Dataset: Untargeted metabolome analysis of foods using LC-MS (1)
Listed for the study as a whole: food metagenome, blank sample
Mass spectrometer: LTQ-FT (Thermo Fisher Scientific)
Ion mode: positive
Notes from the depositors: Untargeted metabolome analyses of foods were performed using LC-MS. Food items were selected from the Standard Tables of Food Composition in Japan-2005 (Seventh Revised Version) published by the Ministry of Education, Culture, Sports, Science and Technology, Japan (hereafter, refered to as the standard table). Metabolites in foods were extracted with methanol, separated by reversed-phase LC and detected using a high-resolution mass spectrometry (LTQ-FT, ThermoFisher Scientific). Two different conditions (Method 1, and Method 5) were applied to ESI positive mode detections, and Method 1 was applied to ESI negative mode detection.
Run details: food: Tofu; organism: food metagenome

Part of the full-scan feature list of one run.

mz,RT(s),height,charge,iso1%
964.821,4329,5.0e4,-,-
1087.024,4329,3.9e4,2,116
1052.883,4329,3.6e4,-,-
457.233,4329,3.4e4,-,-
560.320,4329,3.2e4,-,-
1031.563,4329,2.9e4,-,-
441.372,4329,2.7e4,-,-
1038.531,4329,2.7e4,-,-
550.446,4333,1.4e5,-,-
418.223,4333,1.1e5,1,27
1049.071,4333,9.4e4,-,-
207.919,4333,2.9e4,-,-
560.264,4335,3.9e4,2,56
425.135,4335,1.9e4,-,-
1055.066,4338,2.9e4,-,-
1057.572,4341,2.3e4,-,-
1037.543,4344,2.7e4,-,-
1098.059,4344,2.2e4,-,-
1025.532,4346,4.1e4,-,-
1071.572,4348,6.2e4,1,32
1104.569,4348,2.1e4,1,70
1053.565,4350,1.1e5,1,68
346.258,4350,2.7e4,-,-
1054.071,4350,1.9e4,-,-
1111.567,4360,4.7e4,1,63
944.533,4366,2.6e4,-,-
957.538,4369,3.7e4,1,59
843.095,4380,5.2e4,-,-
516.973,4380,3.5e4,-,-
677.017,4380,3.4e4,-,-
562.949,4383,4.4e4,-,-
562.069,4383,3.4e4,-,-
959.677,4383,3.1e4,-,-
481.130,4383,2.2e4,-,-
253.114,4383,2.2e4,-,-
650.176,4386,8.4e4,2,96
587.339,4386,4.9e4,-,-
750.199,4386,3.9e4,-,-
959.667,4386,3.4e4,-,-
255.559,4386,3.4e4,-,-
748.641,4386,3.2e4,-,-
595.062,4386,2.6e4,-,-
614.735,4389,5.3e4,-,-
967.403,4389,5.1e4,-,-
612.644,4389,5.0e4,-,-
839.476,4389,4.4e4,-,-
519.210,4389,4.2e4,-,-
517.715,4389,4.0e4,-,-
250.659,4389,4.0e4,-,-
808.570,4389,3.9e4,-,-
253.064,4389,3.8e4,-,-
1009.496,4389,3.7e4,-,-
1127.631,4389,3.4e4,-,-
613.687,4389,2.4e4,-,-
253.145,4389,1.9e4,-,-
253.127,4389,1.9e4,-,-
776.213,4392,1.1e5,2,110
560.319,4392,3.3e4,-,-
610.564,4392,2.7e4,-,-
253.056,4392,2.3e4,-,-
839.154,4392,2.0e4,-,-
561.192,4395,3.1e4,-,-
1120.590,4395,2.7e4,-,-
1017.508,4397,2.5e4,-,-
893.483,4399,2.0e4,-,-
1071.565,4401,2.6e4,-,-
944.529,4403,2.2e4,-,-
633.397,4406,3.0e4,-,-
615.387,4406,2.1e4,-,-
937.478,4408,3.9e4,1,52
983.517,4410,3.5e4,1,59
700.329,4414,5.6e4,2,71
929.511,4422,5.0e4,1,50
346.258,4429,3.0e4,1,18
743.439,4432,5.8e4,1,48
761.449,4432,5.6e4,1,48
1007.453,4432,2.9e4,-,-
567.405,4435,4.6e4,1,33
961.456,4435,3.0e4,1,68
950.462,4438,1.0e5,2,114
1384.764,4438,5.9e4,2,135
942.481,4438,5.6e4,2,100
501.741,4438,5.2e4,2,75
923.839,4438,5.0e4,-,-
1023.424,4438,4.0e4,-,-
530.241,4438,3.9e4,2,52
923.010,4438,2.9e4,-,-
562.951,4438,2.6e4,-,-
843.092,4438,2.6e4,-,-
1412.225,4438,2.5e4,-,-
922.925,4438,2.4e4,-,-
924.792,4438,2.4e4,-,-
614.737,4438,2.4e4,-,-
184.707,4438,2.4e4,-,-
612.644,4438,2.3e4,-,-
922.850,4438,2.1e4,3,255
562.069,4438,2.0e4,-,-
750.202,4438,2.0e4,-,-
516.973,4438,1.9e4,-,-
517.715,4438,1.8e4,-,-
